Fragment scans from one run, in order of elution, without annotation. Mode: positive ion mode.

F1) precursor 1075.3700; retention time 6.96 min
73.048[20%] 221.087[21%] 267.004[24%] 268.002[21%] 281.049[38%] 341.018[45%] 342.022[47%] 343.013[31%] 355.068[100%] 356.069[82%] 357.068[60%] 372.096[18%] 429.085[27%] 431.090[29%]

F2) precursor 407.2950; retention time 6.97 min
173.096[25%] 200.150[21%] 203.104[12%] 221.133[16%] 251.182[38%] 282.200[100%] 283.200[67%] 286.095[18%] 307.242[15%] 323.278[22%] 347.276[17%] 349.292[47%] 365.291[16%] 375.310[19%]

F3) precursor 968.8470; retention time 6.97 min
123.088[55%] 356.060[45%] 359.165[60%] 377.328[92%] 389.254[93%] 392.276[52%] 593.503[86%] 612.422[51%] 671.546[47%] 675.361[51%] 682.526[100%] 841.515[47%] 909.613[42%] 951.968[86%]

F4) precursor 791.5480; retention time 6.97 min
184.064[31%] 262.209[14%] 273.128[15%] 311.298[12%] 377.312[14%] 410.303[13%] 511.287[34%] 511.310[23%] 512.289[15%] 535.291[100%] 536.299[39%] 548.520[17%] 615.487[41%] 657.502[14%]

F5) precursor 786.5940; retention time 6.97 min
86.092[11%] 184.074[76%] 245.229[9%] 313.272[98%] 314.277[20%] 315.284[7%] 337.273[100%] 338.283[18%] 551.487[7%] 575.496[60%] 575.535[6%] 576.512[31%] 577.506[9%] 786.584[9%]

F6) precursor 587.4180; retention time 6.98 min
159.073[16%] 195.114[19%] 222.140[15%] 223.107[13%] 259.153[22%] 262.255[100%] 277.151[55%] 279.172[16%] 298.191[13%] 311.191[27%] 437.256[16%] 479.348[15%] 572.536[45%] 585.479[21%]

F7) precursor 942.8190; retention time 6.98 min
125.130[64%] 145.027[44%] 263.233[30%] 283.062[37%] 380.243[25%] 583.440[27%] 599.496[69%] 613.489[33%] 670.495[24%] 686.532[100%] 687.519[34%] 687.545[30%] 880.561[28%] 881.566[39%]

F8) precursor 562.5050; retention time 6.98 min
145.065[41%] 218.192[24%] 259.242[26%] 262.261[20%] 276.269[100%] 277.156[63%] 277.267[20%] 286.279[15%] 290.278[23%] 309.182[30%] 520.415[15%] 522.439[15%] 544.514[23%] 545.497[18%]

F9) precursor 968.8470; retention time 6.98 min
263.185[31%] 293.158[66%] 364.144[32%] 393.267[31%] 400.989[100%] 469.395[34%] 555.138[31%] 559.417[65%] 577.512[57%] 644.442[59%] 670.462[36%] 687.520[39%] 716.527[32%] 938.525[35%]

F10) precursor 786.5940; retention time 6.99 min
184.074[93%] 185.071[11%] 185.092[10%] 313.274[100%] 314.278[19%] 337.274[84%] 338.276[17%] 338.291[8%] 367.243[9%] 408.201[9%] 575.502[57%] 575.532[11%] 576.510[39%] 577.513[20%]

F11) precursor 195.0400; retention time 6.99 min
138.065[100%] 141.067[13%] 155.082[29%] 165.066[13%] 167.088[32%] 169.096[19%] 171.116[14%] 179.088[12%] 180.086[31%] 180.096[17%] 181.095[19%] 182.073[28%] 182.101[22%] 182.114[35%]

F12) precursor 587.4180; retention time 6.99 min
85.102[76%] 163.111[60%] 199.147[82%] 245.221[61%] 296.174[54%] 317.272[60%] 357.218[52%] 448.181[73%] 545.336[62%] 545.374[82%] 572.429[65%] 572.552[100%] 573.707[57%] 587.418[68%]

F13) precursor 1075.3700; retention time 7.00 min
177.112[24%] 223.061[15%] 266.999[37%] 281.055[65%] 282.055[28%] 341.021[78%] 342.025[31%] 343.014[18%] 355.071[100%] 356.071[36%] 356.087[14%] 357.065[75%] 358.071[29%] 431.081[18%]

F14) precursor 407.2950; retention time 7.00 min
115.053[28%] 145.104[84%] 157.103[30%] 197.128[55%] 237.173[100%] 267.175[38%] 282.195[93%] 283.192[37%] 295.085[45%] 323.240[69%] 335.267[83%] 375.325[45%] 376.286[36%] 377.324[49%]

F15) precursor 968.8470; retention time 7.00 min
213.085[41%] 351.240[14%] 368.201[29%] 394.302[28%] 400.974[22%] 491.034[42%] 658.366[44%] 689.532[100%] 765.223[22%] 833.573[26%] 879.580[46%] 930.836[21%] 949.704[23%] 953.523[14%]

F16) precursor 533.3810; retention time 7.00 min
145.065[100%] 146.068[10%] 277.158[27%] 278.161[6%]

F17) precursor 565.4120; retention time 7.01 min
95.086[6%] 145.064[100%] 146.068[9%] 177.092[33%] 215.110[6%] 235.107[7%] 249.128[8%] 271.261[6%] 277.156[44%] 278.165[18%] 309.183[42%] 310.187[12%] 533.382[5%] 565.419[26%]

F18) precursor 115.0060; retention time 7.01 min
59.071[100%]

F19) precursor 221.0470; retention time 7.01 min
97.967[32%] 143.083[40%] 156.094[50%] 178.085[37%] 179.081[27%] 180.083[39%] 180.164[66%] 181.111[33%] 203.096[26%] 205.065[40%] 206.072[77%] 207.079[100%] 208.077[68%] 208.091[77%]

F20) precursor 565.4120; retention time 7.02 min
145.065[100%] 177.091[31%] 183.072[8%] 223.108[10%] 235.118[8%] 249.125[11%] 277.160[62%] 278.145[7%] 278.167[17%] 295.167[12%] 309.185[50%] 310.181[9%] 310.197[8%] 533.396[10%]

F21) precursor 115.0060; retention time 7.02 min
90.037[100%]

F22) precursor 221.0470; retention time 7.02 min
137.955[50%] 141.964[57%] 145.024[21%] 164.089[50%] 165.152[39%] 178.083[25%] 179.087[100%] 181.047[20%] 183.118[28%] 192.093[40%] 193.104[73%] 206.073[31%] 207.110[57%] 209.125[32%]

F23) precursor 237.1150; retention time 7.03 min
116.061[41%] 138.064[31%] 167.084[12%] 180.833[14%] 181.103[49%] 182.102[79%] 195.088[100%] 195.122[29%] 196.086[15%] 196.121[14%] 196.981[18%] 210.077[14%] 221.133[14%] 235.120[26%]

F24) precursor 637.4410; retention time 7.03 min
295.166[2%] 309.173[5%] 327.192[3%] 529.416[3%] 539.385[4%] 557.394[9%] 558.404[3%] 576.400[2%] 589.427[13%] 590.422[4%] 607.436[15%] 608.451[2%] 621.449[4%] 637.442[100%]

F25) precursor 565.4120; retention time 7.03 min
119.089[14%] 145.064[100%] 148.071[13%] 178.088[14%] 181.056[11%] 277.159[93%] 278.164[14%] 293.155[11%] 295.167[15%] 309.181[14%] 310.204[14%] 547.417[21%] 549.388[12%] 565.415[76%]

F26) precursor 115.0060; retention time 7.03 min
73.043[27%] 89.040[29%] 91.057[100%]

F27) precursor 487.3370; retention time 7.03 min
91.055[72%] 176.076[86%] 201.025[36%] 233.135[41%] 299.049[43%] 324.167[36%] 329.068[53%] 366.124[39%] 377.194[39%] 407.367[100%] 433.259[66%] 448.281[98%] 473.358[43%]

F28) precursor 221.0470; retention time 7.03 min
78.950[50%] 96.942[51%] 101.932[86%] 136.074[49%] 138.973[58%] 141.930[100%] 167.089[76%] 169.096[60%] 178.081[93%] 180.097[51%] 191.144[91%] 193.102[91%] 194.098[72%] 205.058[97%]

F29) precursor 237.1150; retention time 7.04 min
138.067[33%] 143.083[10%] 146.070[6%] 167.082[6%] 181.063[14%] 181.100[11%] 182.107[12%] 195.089[100%] 195.918[7%] 196.114[7%] 197.132[21%] 218.103[9%] 221.092[6%] 222.086[7%]

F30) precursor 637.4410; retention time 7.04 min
145.064[6%] 265.154[6%] 293.154[6%] 295.166[6%] 309.183[24%] 557.385[13%] 557.406[10%] 558.396[8%] 589.423[31%] 590.430[12%] 607.434[38%] 608.442[10%] 621.449[8%] 637.442[100%]

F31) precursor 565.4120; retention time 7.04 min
145.065[42%] 157.103[17%] 159.078[29%] 177.090[22%] 214.052[18%] 254.085[17%] 277.146[26%] 277.164[44%] 291.183[14%] 309.183[44%] 526.351[19%] 547.396[39%] 548.416[27%] 565.420[100%]

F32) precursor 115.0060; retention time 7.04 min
77.030[100%] 77.042[64%]

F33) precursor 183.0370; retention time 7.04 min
100.957[100%] 101.950[5%] 101.959[9%] 102.953[25%] 118.971[8%] 139.989[9%] 141.982[64%] 142.071[10%] 142.987[9%] 143.973[5%] 155.084[15%] 168.056[5%] 168.092[9%] 169.097[15%]

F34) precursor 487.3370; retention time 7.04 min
160.075[69%] 206.085[79%] 206.117[60%] 232.141[100%] 233.070[66%] 249.088[56%] 397.309[99%] 400.985[70%] 402.000[69%]

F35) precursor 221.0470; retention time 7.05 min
102.041[32%] 137.966[44%] 141.964[35%] 153.073[42%] 155.090[40%] 156.986[38%] 163.037[36%] 164.084[85%] 192.978[51%] 193.103[44%] 195.076[32%] 196.122[100%] 205.102[32%] 209.082[52%]

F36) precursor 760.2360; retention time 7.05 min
207.032[16%] 221.084[37%] 281.051[100%] 282.051[66%] 283.048[45%] 341.017[55%] 342.018[35%] 343.017[27%] 355.070[19%] 356.071[19%] 415.035[23%] 416.035[19%] 417.034[17%] 430.088[18%]

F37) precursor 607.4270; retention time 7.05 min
133.101[5%] 145.103[8%] 241.158[8%] 277.158[12%] 281.194[5%] 309.182[14%] 495.273[9%] 539.386[7%] 551.332[7%] 557.392[9%] 575.409[6%] 589.423[15%] 592.435[6%] 607.435[100%]

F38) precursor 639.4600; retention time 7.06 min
97.100[36%] 247.152[44%] 265.151[49%] 277.158[72%] 293.155[81%] 294.162[37%] 309.186[100%] 327.191[38%] 557.396[96%] 575.414[37%] 589.429[87%] 590.424[35%] 607.427[53%] 607.445[48%]

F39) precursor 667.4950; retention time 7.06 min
137.044[4%] 282.276[9%] 295.210[11%] 313.218[100%] 314.221[19%] 315.227[4%] 331.232[11%] 337.271[26%] 338.276[7%] 387.255[25%] 388.258[4%] 649.489[18%] 650.494[5%] 651.458[4%]

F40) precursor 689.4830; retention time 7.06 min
133.100[2%] 221.114[3%] 353.196[1%] 353.213[4%] 463.388[2%] 639.502[1%] 640.495[8%] 641.498[2%] 670.463[2%] 671.469[8%] 672.470[3%] 673.480[1%] 687.452[1%] 689.480[100%]

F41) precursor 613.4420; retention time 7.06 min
133.086[41%] 249.152[71%] 253.129[35%] 259.204[44%] 265.157[68%] 283.173[31%] 293.154[100%] 294.161[46%] 297.254[46%] 309.188[57%] 311.161[88%] 571.421[64%] 595.449[32%] 613.437[55%]

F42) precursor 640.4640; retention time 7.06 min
148.053[26%] 249.164[29%] 265.124[29%] 265.159[91%] 293.153[100%] 295.167[36%] 309.176[31%] 311.156[88%] 313.277[34%] 433.291[24%] 575.407[24%] 607.436[36%] 608.442[50%] 621.450[44%]

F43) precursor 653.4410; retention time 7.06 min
247.241[2%] 251.145[2%] 274.131[2%] 284.271[2%] 300.290[4%] 309.183[4%] 495.277[2%] 530.100[2%] 603.447[2%] 615.447[2%] 617.438[3%] 635.449[2%] 636.635[2%] 653.441[100%]

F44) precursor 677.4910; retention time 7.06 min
145.071[20%] 262.275[18%] 329.208[18%] 397.249[18%] 399.220[28%] 424.220[19%] 499.427[19%] 507.360[40%] 635.425[100%] 635.462[22%] 636.432[56%] 637.433[66%] 660.471[43%] 661.675[45%]

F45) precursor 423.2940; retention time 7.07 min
121.063[11%] 147.118[17%] 163.145[15%] 165.090[100%] 191.106[15%] 203.103[13%] 203.183[14%] 205.122[42%] 220.141[11%] 243.148[10%] 271.173[11%] 365.292[10%] 384.944[17%] 403.980[13%]

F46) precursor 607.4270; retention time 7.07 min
181.101[11%] 232.121[10%] 249.165[18%] 278.210[15%] 281.149[12%] 309.183[11%] 495.265[100%] 496.273[21%] 551.325[58%] 552.332[16%] 565.391[22%] 569.419[26%] 589.375[10%] 590.425[12%]

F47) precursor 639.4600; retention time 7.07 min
119.090[55%] 265.128[73%] 267.131[50%] 268.180[46%] 279.232[52%] 293.153[59%] 309.194[46%] 326.181[65%] 557.356[73%] 560.394[100%] 569.929[44%] 601.451[50%] 608.448[54%] 622.467[55%]

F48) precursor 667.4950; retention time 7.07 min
282.278[3%] 295.207[10%] 300.292[8%] 313.218[100%] 314.222[18%] 315.213[4%] 328.077[6%] 331.231[12%] 337.271[16%] 387.257[14%] 388.263[5%] 636.470[6%] 649.484[15%] 650.480[8%]

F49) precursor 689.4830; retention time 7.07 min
257.122[1%] 353.206[2%] 380.235[1%] 409.234[3%] 611.500[1%] 640.494[7%] 641.497[2%] 650.439[2%] 670.448[1%] 671.440[1%] 671.470[4%] 672.467[2%] 673.467[2%] 689.477[100%]

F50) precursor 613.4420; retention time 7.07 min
67.057[19%] 147.042[18%] 215.150[18%] 243.201[24%] 243.223[37%] 293.154[59%] 337.276[31%] 371.224[20%] 415.249[35%] 557.413[26%] 583.448[28%] 597.473[22%] 597.498[26%] 613.437[100%]

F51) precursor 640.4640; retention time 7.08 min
143.080[41%] 265.156[35%] 295.171[100%] 300.179[31%] 411.346[29%] 461.315[31%] 551.421[47%] 569.419[66%] 570.427[29%] 575.403[38%] 590.438[29%] 601.451[52%] 607.426[47%] 640.456[31%]

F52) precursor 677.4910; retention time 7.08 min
81.069[8%] 131.089[5%] 223.137[5%] 311.290[4%] 374.216[4%] 405.237[5%] 607.378[3%] 617.409[5%] 637.443[8%] 639.424[4%] 658.426[4%] 659.483[5%] 662.490[6%] 677.489[100%]

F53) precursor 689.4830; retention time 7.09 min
138.095[3%] 258.187[2%] 353.209[2%] 409.243[1%] 639.502[3%] 640.498[12%] 641.499[2%] 649.435[1%] 650.504[1%] 670.441[2%] 671.472[5%] 673.464[2%] 687.463[2%] 689.478[100%]

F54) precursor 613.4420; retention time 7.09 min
144.092[100%] 147.120[75%] 177.098[45%] 243.206[62%] 260.219[44%] 277.217[45%] 309.182[51%] 311.170[60%] 335.269[66%] 337.276[70%] 371.233[45%] 415.257[63%] 594.448[59%] 595.511[55%]

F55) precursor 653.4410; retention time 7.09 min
182.105[25%] 198.105[21%] 214.068[21%] 267.169[25%] 281.045[27%] 301.310[25%] 416.031[22%] 584.462[51%] 590.429[26%] 597.421[29%] 598.471[28%] 613.431[36%] 623.434[53%] 653.441[100%]

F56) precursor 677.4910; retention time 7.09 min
163.111[9%] 175.072[32%] 336.187[11%] 343.217[26%] 421.248[13%] 612.473[8%] 617.399[8%] 635.435[10%] 637.434[14%] 638.447[26%] 638.490[9%] 660.510[7%] 661.647[7%] 677.500[100%]

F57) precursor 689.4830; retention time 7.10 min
282.115[1%] 353.208[2%] 409.234[2%] 542.362[2%] 582.455[1%] 602.459[1%] 639.498[3%] 640.496[13%] 641.493[7%] 642.500[1%] 650.471[7%] 671.462[5%] 672.471[2%] 689.478[100%]

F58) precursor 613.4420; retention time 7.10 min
83.087[42%] 133.085[38%] 147.066[28%] 265.150[50%] 293.153[43%] 341.219[41%] 416.247[32%] 504.452[29%] 565.427[37%] 571.421[87%] 583.404[28%] 594.434[42%] 597.472[55%] 613.436[100%]

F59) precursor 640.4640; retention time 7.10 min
211.115[19%] 267.174[28%] 295.166[91%] 313.173[28%] 551.409[32%] 569.419[70%] 570.413[21%] 570.437[20%] 598.441[29%] 598.465[100%] 599.455[39%] 601.445[54%] 602.452[31%] 624.452[21%]

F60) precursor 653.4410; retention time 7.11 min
171.118[19%] 279.108[19%] 295.166[63%] 319.245[20%] 583.450[52%] 584.459[99%] 585.462[49%] 585.481[23%] 591.438[20%] 597.431[26%] 597.451[55%] 623.434[24%] 637.504[22%] 653.442[100%]

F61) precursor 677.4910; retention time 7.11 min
199.101[4%] 338.289[5%] 367.242[5%] 379.234[6%] 598.453[4%] 608.469[28%] 609.470[5%] 610.481[5%] 617.422[7%] 635.432[9%] 637.446[17%] 638.453[10%] 659.485[4%] 677.484[100%]

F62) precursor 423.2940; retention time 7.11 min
90.066[70%] 133.082[55%] 171.086[66%] 187.117[75%] 215.109[55%] 223.139[60%] 266.156[58%] 292.153[64%] 339.289[73%] 363.311[81%] 381.201[100%] 393.312[64%] 407.295[56%] 407.364[86%]

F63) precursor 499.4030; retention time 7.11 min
132.081[4%] 160.076[100%] 161.079[11%] 482.400[15%] 483.401[4%]

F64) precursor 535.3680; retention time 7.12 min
145.064[83%] 255.106[100%]

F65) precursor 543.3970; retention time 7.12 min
158.059[10%] 160.079[10%] 175.087[33%] 176.071[69%] 177.077[12%] 204.066[60%] 221.091[22%] 497.410[100%] 498.418[29%] 499.413[19%] 515.422[24%] 516.425[11%] 525.406[38%] 526.413[12%]

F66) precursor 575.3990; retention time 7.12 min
145.067[8%] 210.130[5%] 279.172[18%] 529.397[4%] 535.385[100%] 536.369[17%] 536.393[35%] 537.398[20%] 539.218[5%] 539.380[7%] 540.396[5%] 557.390[20%] 558.407[9%] 575.405[48%]

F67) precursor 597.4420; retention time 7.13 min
183.122[9%] 184.074[19%] 254.164[10%] 261.223[12%] 266.144[10%] 311.196[10%] 499.416[18%] 513.393[14%] 513.416[14%] 555.344[100%] 555.377[17%] 556.320[12%] 556.342[27%] 557.340[56%]

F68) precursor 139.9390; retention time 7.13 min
128.061[100%]

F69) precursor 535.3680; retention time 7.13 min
535.386[100%] 535.444[1%]

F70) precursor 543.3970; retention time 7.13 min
158.059[14%] 160.079[19%] 161.078[21%] 162.080[9%] 175.087[19%] 176.071[35%] 204.067[68%] 497.410[100%] 498.381[10%] 498.413[24%] 499.421[28%] 501.431[41%] 515.418[24%] 525.405[13%]

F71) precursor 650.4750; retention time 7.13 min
277.156[10%] 297.147[9%] 313.212[14%] 314.219[18%] 326.956[13%] 336.203[11%] 582.448[100%] 583.451[19%] 583.482[14%] 584.462[17%] 608.268[12%] 609.377[11%] 634.449[11%] 650.467[90%]

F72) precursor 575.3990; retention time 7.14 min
131.052[5%] 145.064[11%] 173.135[5%] 277.156[8%] 279.171[12%] 280.168[6%] 281.186[7%] 529.403[10%] 535.386[100%] 536.394[24%] 537.397[14%] 557.397[35%] 558.401[12%] 559.405[9%]

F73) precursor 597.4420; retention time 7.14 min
95.085[14%] 133.084[15%] 162.048[10%] 171.111[9%] 177.174[14%] 185.134[9%] 200.068[13%] 343.200[11%] 555.347[100%] 556.341[58%] 557.353[38%] 557.383[9%] 562.407[12%] 576.348[9%]

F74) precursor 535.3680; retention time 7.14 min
535.317[1%] 535.386[100%]

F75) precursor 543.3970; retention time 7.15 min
160.074[33%] 161.077[13%] 175.088[46%] 176.069[78%] 204.064[54%] 221.092[21%] 497.409[100%] 498.409[59%] 499.418[20%] 501.431[19%] 505.436[8%] 515.417[17%] 516.405[10%] 525.407[23%]

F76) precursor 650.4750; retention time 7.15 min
165.054[29%] 265.163[31%] 313.210[45%] 337.195[28%] 392.385[54%] 393.207[32%] 556.312[55%] 582.464[77%] 583.466[100%] 589.431[40%] 602.587[37%] 605.499[30%] 634.481[91%] 634.529[44%]

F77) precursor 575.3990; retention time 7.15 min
145.065[9%] 183.080[9%] 195.087[7%] 207.091[7%] 223.116[7%] 249.128[8%] 277.161[11%] 278.177[9%] 279.173[9%] 535.384[100%] 535.403[46%] 536.391[45%] 537.401[9%] 557.399[53%]

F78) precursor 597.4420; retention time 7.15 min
133.086[16%] 183.078[21%] 239.149[25%] 289.034[16%] 316.959[21%] 327.218[21%] 337.262[17%] 513.408[24%] 555.353[100%] 556.342[36%] 557.318[38%] 557.345[43%] 558.342[23%] 597.443[54%]

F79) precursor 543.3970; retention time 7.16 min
157.072[18%] 158.062[17%] 160.077[39%] 161.075[41%] 162.054[14%] 175.087[34%] 176.071[83%] 204.065[92%] 497.413[100%] 498.419[41%] 499.425[18%] 501.428[24%] 505.432[19%] 515.422[45%]

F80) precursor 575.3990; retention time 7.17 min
145.061[8%] 277.160[6%] 279.169[4%] 279.180[6%] 281.190[4%] 535.387[100%] 536.392[36%] 537.396[6%] 539.385[4%] 540.393[4%] 557.397[19%] 558.404[9%] 559.411[6%] 575.408[59%]

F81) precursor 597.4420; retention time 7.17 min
110.060[61%] 159.068[100%] 249.077[44%] 265.174[42%] 293.188[49%] 297.189[47%] 313.180[82%] 323.188[63%] 493.396[40%] 555.354[47%] 557.349[59%] 559.337[41%] 559.400[43%] 567.423[68%]

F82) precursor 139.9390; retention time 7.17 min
139.058[100%] 140.063[61%]

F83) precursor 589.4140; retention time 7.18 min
107.083[54%] 146.070[42%] 161.131[81%] 169.070[36%] 250.133[41%] 252.190[58%] 277.151[36%] 309.186[52%] 336.187[39%] 397.318[35%] 497.333[53%] 557.394[100%] 557.413[36%] 572.408[46%]

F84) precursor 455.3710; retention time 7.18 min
78.059[9%] 144.080[100%] 145.086[7%] 190.094[3%] 193.187[5%] 283.268[4%] 397.343[9%] 413.348[9%] 426.367[6%] 438.367[19%] 439.361[4%] 439.380[12%] 440.393[7%] 455.367[4%]

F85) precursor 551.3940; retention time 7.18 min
95.087[46%] 221.133[57%] 239.146[43%] 241.110[30%] 242.085[96%] 242.115[48%] 249.127[64%] 249.162[59%] 277.158[82%] 295.170[39%] 513.392[49%] 533.388[35%] 533.407[100%] 534.390[46%]

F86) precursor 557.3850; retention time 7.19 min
135.116[22%] 174.045[51%] 241.150[37%] 251.169[25%] 272.073[27%] 277.164[70%] 279.166[88%] 282.192[52%] 500.382[23%] 513.386[57%] 513.412[77%] 519.406[100%] 540.417[47%] 557.384[24%]

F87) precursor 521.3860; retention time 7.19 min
184.071[77%] 197.101[35%] 212.064[49%] 229.101[100%] 231.206[34%] 241.157[80%] 249.157[20%] 264.098[32%] 283.253[36%] 327.968[41%] 403.270[63%] 429.239[24%] 479.317[34%] 505.397[21%]

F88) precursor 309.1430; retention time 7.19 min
145.066[28%] 147.078[19%] 221.175[17%] 223.118[79%] 249.130[16%] 249.162[56%] 250.170[18%] 251.147[18%] 267.005[44%] 268.065[16%] 269.177[18%] 277.158[100%] 277.211[16%] 278.161[26%]

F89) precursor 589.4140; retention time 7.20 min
171.082[7%] 195.187[8%] 209.097[5%] 241.156[9%] 249.121[8%] 249.152[12%] 249.165[9%] 251.173[6%] 277.155[12%] 279.251[5%] 281.149[7%] 551.326[14%] 560.416[5%] 589.419[100%]

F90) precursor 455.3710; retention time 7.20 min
144.080[100%] 161.102[4%] 176.107[6%] 335.280[6%] 414.275[6%] 428.386[3%] 438.360[26%]

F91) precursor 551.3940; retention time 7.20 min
159.069[50%] 167.080[54%] 195.087[62%] 221.128[44%] 239.141[96%] 242.078[62%] 249.126[92%] 277.154[100%] 295.160[46%] 295.174[100%] 313.164[46%] 513.412[44%] 533.399[83%] 534.406[51%]

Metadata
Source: Lecanicillium psalliotae
Acquired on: Xevo TQ MS
Run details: strain: H35; medium: coffee
Study: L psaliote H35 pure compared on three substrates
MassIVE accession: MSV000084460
